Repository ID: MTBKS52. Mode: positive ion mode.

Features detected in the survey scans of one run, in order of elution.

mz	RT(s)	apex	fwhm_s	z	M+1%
158.969	1049	2.3e1	4	-	-
758.670	1049	1.6e1	5	-	-
668.628	1050	4.3e1	3	1	69
541.547	1050	1.9e1	4	-	-
326.886	1050	1.2e1	7	-	-
467.439	1050	1.1e1	5	-	-
603.562	1050	4.5e1	9	-	-
572.522	1050	3.4e1	6	-	-
599.528	1050	3.3e1	4	-	-
657.588	1050	2.7e1	6	-	-
113.108	1050	1.3e1	3	-	-
421.339	1050	1.3e1	4	-	-
1100.962	1050	1.3e1	5	-	-
533.473	1051	3.3e1	8	-	-
506.464	1051	3.0e1	6	-	-
129.991	1051	2.2e1	12	-	-
556.466	1051	1.7e1	5	-	-
456.458	1051	1.2e1	5	-	-
565.550	1051	4.3e1	8	-	-
601.536	1051	4.1e1	16	-	-
600.545	1051	3.8e1	19	-	-
563.537	1051	3.4e1	6	-	-
643.590	1051	2.7e1	3	-	-
569.572	1051	2.3e1	4	-	-
480.451	1051	1.5e1	4	-	-
217.110	1052	2.5e1	5	-	-
571.490	1052	2.5e1	5	-	-
529.436	1052	2.0e1	4	-	-
649.538	1052	1.4e1	4	-	-
575.523	1052	4.3e1	9	-	-
686.655	1052	4.2e1	6	-	-
631.586	1052	3.2e1	6	-	-
505.450	1052	2.5e1	5	-	-
489.413	1052	1.3e1	4	-	-
567.559	1053	4.5e1	8	-	-
587.529	1053	3.9e1	20	-	-
537.514	1053	3.8e1	4	-	-
628.584	1053	3.8e1	5	-	-
545.483	1053	3.5e1	8	-	-
182.191	1053	3.2e1	5	-	-
